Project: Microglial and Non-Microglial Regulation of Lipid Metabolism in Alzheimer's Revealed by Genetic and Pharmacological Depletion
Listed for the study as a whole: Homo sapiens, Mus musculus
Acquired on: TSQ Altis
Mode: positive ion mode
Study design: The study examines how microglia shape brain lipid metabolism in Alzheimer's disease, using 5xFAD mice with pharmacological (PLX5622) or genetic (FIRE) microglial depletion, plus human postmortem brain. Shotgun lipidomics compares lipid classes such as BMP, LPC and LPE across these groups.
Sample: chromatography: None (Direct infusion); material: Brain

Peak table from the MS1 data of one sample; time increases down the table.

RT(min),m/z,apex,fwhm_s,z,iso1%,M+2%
6.15,900.8,2.7e5,10,-,-,-
6.15,647.9,2.2e5,18,-,-,-
6.15,825.0,2.0e5,10,-,-,-
6.15,703.9,1.5e5,6,-,-,-
6.17,888.5,3.0e5,76,-,-,-
6.17,636.7,2.6e5,7,-,-,-
6.17,891.1,2.5e5,12,-,-,-
6.17,899.7,2.5e5,8,-,-,-
6.17,619.3,2.5e5,8,-,-,-
6.17,719.2,2.3e5,10,-,-,-
6.17,644.4,2.3e5,20,-,-,-
6.17,690.5,2.2e5,6,-,-,-
6.18,908.7,2.9e5,4,-,-,-
6.18,874.2,2.8e5,7,-,-,-
6.18,729.2,2.6e5,14,-,-,-
6.18,706.1,2.5e5,13,-,-,-
6.18,873.0,2.5e5,11,-,-,-
6.18,989.4,2.4e5,38,-,-,-
6.18,620.5,2.3e5,30,-,-,-
6.18,667.8,2.0e5,15,-,-,-
6.18,993.8,1.9e5,5,-,-,-
6.18,889.9,1.4e5,4,-,-,-
6.19,928.7,3.2e5,20,-,-,-
6.19,961.6,2.9e5,30,-,-,-
6.19,918.4,2.7e5,26,-,-,-
6.19,661.4,2.7e5,16,-,-,-
6.19,666.1,2.5e5,13,-,-,-
6.19,884.1,2.5e5,6,-,-,-
6.19,920.1,2.1e5,20,-,-,-
6.19,718.0,1.9e5,15,-,-,-
6.21,638.8,3.1e5,14,-,-,-
6.21,662.1,2.6e5,16,-,-,-
6.21,610.8,2.2e5,13,-,-,-
6.21,677.1,2.1e5,8,-,-,-
6.21,643.9,2.0e5,6,-,-,-
6.22,819.9,3.2e5,7,-,-,-
6.22,656.6,2.9e5,31,-,-,-
6.22,938.5,2.9e5,26,-,-,-
6.22,716.7,2.8e5,28,-,-,-
6.22,763.3,2.8e5,5,-,-,-
6.22,649.0,2.7e5,22,-,-,-
6.22,663.9,2.4e5,18,-,-,-
6.22,714.0,1.8e5,18,-,-,-
6.23,759.0,3.1e5,6,-,-,-
6.23,660.5,2.4e5,7,-,-,-
6.23,665.3,2.2e5,14,-,-,-
6.25,628.5,3.2e5,18,-,-,-
6.25,869.4,3.2e5,47,-,-,-
6.25,645.0,2.9e5,31,-,-,-
6.25,643.5,2.7e5,22,-,-,-
6.25,699.0,2.6e5,12,-,-,-
6.25,744.9,2.6e5,6,-,-,-
6.25,922.3,2.6e5,9,-,-,-
6.25,924.5,2.4e5,37,-,-,-
6.25,919.2,2.2e5,14,-,-,-
6.25,988.8,2.2e5,17,-,-,-
6.25,966.8,2.2e5,10,-,-,-
6.25,612.0,2.0e5,23,-,-,-
6.26,915.4,3.2e5,71,-,-,-
6.26,669.8,2.9e5,13,-,-,-
6.26,912.5,2.9e5,37,-,-,-
6.26,646.6,2.7e5,50,-,-,-
6.26,733.7,2.7e5,10,-,-,-
6.26,703.5,2.7e5,29,-,-,-
6.26,705.1,2.6e5,19,-,-,-
6.26,977.8,2.4e5,16,-,-,-
6.26,627.1,2.4e5,30,-,-,-
6.26,943.0,2.0e5,18,-,-,-
6.27,626.4,3.2e5,34,-,-,-
6.27,916.8,2.9e5,20,-,-,-
6.27,994.9,2.3e5,13,-,-,-
6.27,926.6,2.3e5,26,-,-,-
6.27,718.5,2.3e5,42,-,-,-
6.27,674.8,2.2e5,8,-,-,-
6.27,896.0,1.7e5,4,-,-,-
6.27,863.0,1.7e5,13,-,-,-
6.29,894.4,3.1e5,40,-,-,-
6.29,934.6,2.6e5,20,-,-,-
6.29,879.2,2.5e5,7,-,-,-
6.29,937.9,2.3e5,18,-,-,-
6.29,911.2,2.3e5,13,-,-,-
6.30,961.7,2.7e5,5,-,-,-
6.30,878.2,2.6e5,9,-,-,-
6.30,626.0,2.5e5,7,-,-,-
6.30,921.2,2.4e5,15,-,-,-
6.30,997.3,2.4e5,7,-,-,-
6.31,726.1,2.8e5,7,-,-,-
6.31,994.4,2.6e5,41,-,-,-
6.31,915.1,2.6e5,9,-,-,-
6.31,926.2,2.2e5,14,-,-,-
6.31,638.0,2.0e5,10,-,-,-
6.33,709.6,3.1e5,11,-,-,-
6.33,970.8,2.1e5,10,-,-,-
6.33,616.3,2.1e5,10,-,-,-
6.33,985.9,2.0e5,10,-,-,-
6.33,976.7,2.0e5,6,-,-,-
6.33,964.1,2.0e5,22,-,-,-
6.33,929.1,1.7e5,6,-,-,-
6.34,719.6,3.1e5,16,-,-,-
6.34,687.4,3.1e5,12,-,-,-
6.34,996.4,2.7e5,14,-,-,-
6.35,719.1,3.2e5,5,-,-,-
6.35,661.7,3.0e5,30,-,-,-
6.35,869.0,2.9e5,9,-,-,-
6.35,614.6,2.8e5,6,-,-,-
6.35,643.0,2.6e5,38,-,-,-
6.35,937.1,2.4e5,9,-,-,-
6.35,873.9,2.4e5,9,-,-,-
6.37,726.9,3.0e5,11,-,-,-
6.37,865.7,2.6e5,10,-,-,-
6.37,908.1,2.5e5,16,-,-,-
6.37,994.5,2.4e5,22,-,-,-
6.37,952.8,2.3e5,14,-,-,-
6.37,902.7,2.3e5,6,-,-,-
6.37,960.8,2.1e5,7,-,-,-
6.38,642.1,2.9e5,12,-,-,-
6.38,976.5,2.6e5,82,-,-,-
6.38,872.2,2.4e5,12,-,-,-
6.38,717.9,2.4e5,9,-,-,-
6.38,978.8,2.2e5,6,-,-,-
6.38,886.8,2.2e5,13,-,-,-
6.38,959.3,2.1e5,4,-,-,-
6.39,867.0,3.0e5,6,-,-,-
6.39,600.9,2.9e5,16,-,-,-
6.39,627.6,2.4e5,26,-,-,-
6.41,871.8,2.7e5,9,-,-,-
6.41,613.0,2.6e5,20,-,-,-
6.41,618.9,2.4e5,39,-,-,-
6.41,942.0,2.4e5,12,-,-,-
6.41,605.0,2.2e5,11,-,-,-
6.41,915.9,2.0e5,16,-,-,-
6.41,870.0,1.8e5,6,-,-,-
6.42,955.6,2.9e5,14,-,-,-
6.42,923.5,2.6e5,32,-,-,-
6.42,828.8,2.6e5,14,-,-,-
6.42,668.3,2.5e5,63,-,-,-
6.42,893.0,2.3e5,5,-,-,-
6.42,967.1,2.3e5,11,-,-,-
6.42,633.9,2.1e5,17,-,-,-
6.42,971.2,2.1e5,6,-,-,-
6.42,994.2,1.8e5,6,-,-,-
6.43,896.0,2.5e5,10,-,-,-
6.43,629.8,2.4e5,8,-,-,-
6.43,860.0,2.3e5,7,-,-,-
6.43,656.4,2.1e5,11,-,-,-
6.43,908.9,1.9e5,7,-,-,-
6.43,716.0,1.7e5,7,-,-,-
6.45,974.4,2.5e5,17,-,-,-
6.45,666.1,2.4e5,9,-,-,-
6.45,823.9,2.2e5,6,-,-,-
6.45,857.9,2.1e5,6,-,-,-
6.45,672.6,1.9e5,4,-,-,-
6.46,720.1,2.9e5,37,-,-,-
6.46,690.2,2.6e5,16,-,-,-
6.46,889.0,2.6e5,8,-,-,-
6.46,918.1,2.6e5,6,-,-,-
6.46,728.0,2.4e5,9,-,-,-
6.46,971.9,2.3e5,17,-,-,-
6.46,995.0,2.2e5,18,-,-,-
6.46,697.0,2.2e5,4,-,-,-
6.47,974.8,2.7e5,18,-,-,-
6.47,940.7,2.6e5,6,-,-,-
6.47,646.8,2.4e5,10,-,-,-
6.47,626.0,2.4e5,6,-,-,-
6.47,976.9,1.4e5,8,-,-,-
6.49,717.5,2.9e5,14,-,-,-
6.49,933.0,2.7e5,12,-,-,-
6.49,654.3,2.4e5,9,-,-,-
6.49,690.8,2.4e5,6,-,-,-
6.49,964.5,2.0e5,15,-,-,-
6.49,943.2,1.7e5,6,-,-,-
6.49,961.2,1.5e5,8,-,-,-
6.50,977.3,3.2e5,20,-,-,-
6.50,664.3,2.8e5,6,-,-,-
6.50,910.9,2.7e5,10,-,-,-
6.50,705.0,2.4e5,12,-,-,-
6.50,665.1,2.4e5,4,-,-,-
6.50,936.8,2.4e5,8,-,-,-
6.50,903.2,2.2e5,6,-,-,-
6.50,656.0,1.8e5,8,-,-,-
6.51,972.5,2.9e5,51,-,-,-
6.51,627.0,2.8e5,12,-,-,-
6.51,622.0,2.6e5,17,-,-,-
6.51,876.0,2.5e5,17,-,-,-
6.51,885.5,2.5e5,12,-,-,-
6.51,648.7,2.4e5,5,-,-,-
6.51,982.7,2.2e5,7,-,-,-
6.51,985.6,2.2e5,15,-,-,-
6.53,684.4,3.2e5,5,-,-,-
6.53,844.8,3.1e5,7,-,-,-
6.53,749.0,2.7e5,10,-,-,-
6.53,861.8,2.4e5,10,-,-,-
6.54,915.0,3.1e5,6,-,-,-
6.54,750.0,3.1e5,16,-,-,-
6.54,967.6,2.5e5,53,-,-,-
6.54,969.4,2.3e5,36,-,-,-
6.55,642.5,2.9e5,16,-,-,-
6.55,825.0,2.7e5,8,-,-,-
6.55,954.1,2.7e5,16,-,-,-
6.55,893.9,2.6e5,11,-,-,-
